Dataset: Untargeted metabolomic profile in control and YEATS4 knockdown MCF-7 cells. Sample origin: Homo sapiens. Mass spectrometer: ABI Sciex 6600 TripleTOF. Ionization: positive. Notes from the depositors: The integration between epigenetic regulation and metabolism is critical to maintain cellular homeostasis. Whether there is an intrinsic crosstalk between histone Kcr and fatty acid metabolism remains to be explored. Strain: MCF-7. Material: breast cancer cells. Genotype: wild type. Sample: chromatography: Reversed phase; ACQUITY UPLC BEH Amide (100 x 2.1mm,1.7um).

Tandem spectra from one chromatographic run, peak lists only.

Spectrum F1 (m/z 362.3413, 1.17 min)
68.052 (59), 69.039 (119), 72.094 (59), 82.076 (59), 87.012 (59), 88.074 (119), 89.085 (59), 120.071 (59), 129.023 (59), 130.068 (59), 134.948 (59), 146.817 (59), 147.005 (59), 153.006 (59), 156.830 (59), 158.946 (59), 163.051 (59), 169.074 (59), 171.835 (59), 173.079 (59), 188.954 (59), 256.268 (238), 261.028 (317), 274.098 (119), 300.306 (320), 354.731 (119), 355.094 (119), 362.336 (999)

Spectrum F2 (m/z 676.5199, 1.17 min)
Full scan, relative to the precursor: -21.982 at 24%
82.993 (100), 130.148 (50), 138.174 (50), 141.890 (50), 180.086 (50), 184.081 (999), 199.771 (50), 204.810 (50), 215.099 (50), 220.990 (50), 228.214 (50), 236.010 (50), 245.858 (50), 256.277 (100), 279.074 (50), 295.195 (50), 300.299 (100), 303.733 (50), 360.314 (50), 362.331 (50), 362.954 (50), 364.018 (50), 364.758 (50), 383.307 (100), 389.451 (100), 535.489 (250), 625.451 (100), 631.811 (100)

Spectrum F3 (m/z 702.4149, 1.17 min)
184.078 (999), 561.519 (80)

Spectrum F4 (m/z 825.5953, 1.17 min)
156.865 (199), 181.992 (99), 184.078 (729), 185.082 (99), 186.077 (99), 208.002 (99), 236.178 (99), 248.100 (99), 297.973 (99), 299.080 (99), 346.173 (99), 349.191 (99), 361.293 (99), 364.047 (99), 390.414 (99), 407.015 (99), 424.418 (99), 434.255 (99), 434.683 (99), 450.407 (99), 546.771 (199), 547.478 (99), 552.478 (99), 561.499 (199), 669.629 (199), 702.532 (999), 793.485 (199), 807.609 (634)

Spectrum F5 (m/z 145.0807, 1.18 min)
52.073 (62), 54.032 (62), 57.048 (62), 58.048 (62), 62.930 (999), 65.040 (124), 68.053 (62), 69.005 (62), 70.035 (62), 74.051 (62), 82.034 (62), 83.994 (62), 84.927 (62), 91.056 (342), 93.931 (62), 95.883 (62), 100.050 (62), 103.038 (62), 103.956 (124), 108.865 (62), 111.887 (62), 117.065 (124), 118.068 (410), 127.015 (62), 127.949 (62), 128.064 (124), 131.963 (124), 145.084 (248)

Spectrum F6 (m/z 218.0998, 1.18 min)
118.066 (111), 145.079 (999)

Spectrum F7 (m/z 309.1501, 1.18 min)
59.049 (118), 81.071 (118), 93.047 (118), 108.062 (59), 110.011 (59), 111.087 (59), 113.012 (59), 117.038 (548), 118.040 (59), 119.070 (59), 122.075 (428), 123.084 (294), 124.092 (235), 131.914 (59), 144.053 (176), 145.082 (294), 145.185 (59), 148.090 (59), 149.091 (118), 150.062 (59), 151.093 (59), 164.080 (118), 165.121 (176), 175.110 (176), 193.113 (999), 222.813 (118), 267.155 (118), 279.159 (176)

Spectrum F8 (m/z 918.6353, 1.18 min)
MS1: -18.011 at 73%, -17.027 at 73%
60.010 (400), 184.079 (400), 187.160 (200), 200.198 (200), 223.177 (200), 225.013 (200), 232.741 (200), 261.026 (999), 273.105 (400), 317.364 (200), 317.857 (200), 319.744 (200), 320.365 (200), 320.921 (200), 328.985 (200), 332.889 (200), 334.802 (200), 355.080 (400), 359.421 (400), 394.052 (200), 403.811 (400), 447.471 (400), 461.716 (200), 468.170 (200), 684.247 (400), 730.565 (400), 797.671 (400), 869.680 (400)

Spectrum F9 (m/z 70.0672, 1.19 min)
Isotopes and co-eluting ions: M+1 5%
40.019 (87), 40.716 (101), 41.042 (101), 42.035 (203), 43.018 (101), 45.413 (101), 48.017 (87), 48.984 (87), 50.010 (101), 50.276 (101), 50.870 (101), 51.947 (87), 53.001 (101), 53.879 (101), 54.925 (87), 55.288 (101), 56.156 (87), 56.566 (87), 58.514 (87), 58.961 (87), 59.139 (87), 59.775 (101), 60.125 (87), 60.381 (87), 60.932 (87), 61.102 (87), 61.560 (87), 70.066 (999)

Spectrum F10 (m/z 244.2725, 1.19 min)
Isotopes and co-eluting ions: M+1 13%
43.056 (110), 57.069 (147), 58.067 (184), 76.077 (147), 130.068 (999), 144.080 (73), 181.110 (73), 199.074 (73), 226.257 (110), 244.270 (441)

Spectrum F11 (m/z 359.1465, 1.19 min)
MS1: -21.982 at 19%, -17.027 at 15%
45.033 (157), 60.049 (157), 71.054 (157), 72.067 (157), 73.036 (470), 97.056 (157), 99.045 (157), 112.080 (157), 117.058 (999), 119.107 (157), 121.109 (157), 121.989 (157), 123.086 (157), 130.103 (157), 146.108 (157), 151.149 (157), 152.038 (157), 156.073 (157), 157.063 (157), 162.123 (157), 172.092 (157), 174.107 (157), 175.041 (157), 243.096 (910), 244.281 (313), 269.112 (313), 285.107 (313), 342.106 (313)

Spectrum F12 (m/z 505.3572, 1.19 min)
40.034 (43), 70.064 (85), 97.926 (43), 105.981 (43), 116.133 (43), 116.907 (43), 123.036 (43), 129.919 (43), 130.090 (999), 136.066 (43), 139.152 (43), 142.909 (43), 145.121 (43), 149.883 (43), 157.802 (43), 158.135 (43), 165.813 (43), 189.163 (43), 195.987 (43), 201.218 (43), 206.014 (43), 213.866 (43), 225.273 (43), 240.023 (43), 250.964 (43), 338.133 (85), 376.277 (128), 478.263 (85)
